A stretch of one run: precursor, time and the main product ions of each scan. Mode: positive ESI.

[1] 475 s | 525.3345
strong (>30%): 525.3350
medium (5-30%): 467.2828 522.5966 523.5989
weak (<5%): 269.2750 387.2449 393.2382 449.2830 468.2921 523.3661

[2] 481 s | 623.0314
strong (>30%): 477.9893 540.0054 558.0172 623.0314
medium (5-30%): 289.9426 331.9526 351.9595 393.9699 413.9771 415.9724 455.9871 457.9825 475.9936 541.0066
weak (<5%): 353.9569 395.9660 478.9865 559.0166

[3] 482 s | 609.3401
strong (>30%): 609.3392
medium (5-30%): 165.0933 184.0731
weak (<5%): 133.0865 178.1338 184.9029 201.1778 249.1837 283.2693 606.4225

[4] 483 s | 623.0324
strong (>30%): 477.9888 540.0059 558.0162 623.0319
medium (5-30%): 289.9430 331.9526 351.9611 393.9715 413.9779 415.9739 455.9882 457.9792 475.9922 541.0104
weak (<5%): 287.9506 309.9530 353.9562 478.9867

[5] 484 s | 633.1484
strong (>30%): 633.1475
medium (5-30%): 223.0623 224.0652 225.0465 285.0097 287.0108 299.0632 301.0595 302.0662 355.0686 356.0677 357.0725 358.0691 359.0239 359.0635 361.0357 362.0250
weak (<5%): 303.0596

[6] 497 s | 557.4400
strong (>30%): 557.4431
medium (5-30%): 282.2741
weak (<5%): 247.0222 253.2540 281.2692 284.2870

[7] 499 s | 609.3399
strong (>30%): 609.3428
medium (5-30%): 95.0863 229.1064 258.1403 282.2796 607.3114
weak (<5%): 151.0804

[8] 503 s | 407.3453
strong (>30%): 184.0733 264.2678
medium (5-30%): 125.0052 149.0232 265.2740
weak (<5%): 166.9803 185.0753

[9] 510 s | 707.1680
strong (>30%): 707.1695
medium (5-30%): 167.0583 184.0747 223.0653 285.0114 299.0663 301.0573 355.0706 356.0725 357.0681 358.0729 359.0291 361.0276
weak (<5%): 224.0649 300.0602 303.0159 359.0576 373.1048

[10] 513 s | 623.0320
strong (>30%): 477.9882 540.0055 558.0167 623.0322
medium (5-30%): 289.9429 331.9530 351.9589 393.9706 413.9766 415.9724 455.9883 457.9825 475.9938 541.0102
weak (<5%): 287.9469 353.9552 478.9893

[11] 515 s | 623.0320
strong (>30%): 477.9888 540.0059 558.0168 623.0314
medium (5-30%): 289.9449 290.9269 331.9543 351.9588 393.9710 413.9774 415.9718 455.9869 457.9851 475.9951 541.0082 559.0217
weak (<5%): 287.9481 478.9886

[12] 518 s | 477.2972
strong (>30%): 253.0441 309.1053
medium (5-30%): 147.1177 196.1690 254.0497 271.0563 310.1075 365.1719 366.1704 474.3736

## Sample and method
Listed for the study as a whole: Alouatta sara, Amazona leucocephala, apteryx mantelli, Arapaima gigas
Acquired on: maXis
Method: Kinetex Polar C18, qTOF maXis, positive mode
Extract: methanol, 6x diluted
Study: FB-IIN-GNPS Bile acids animal extracts 88 pos
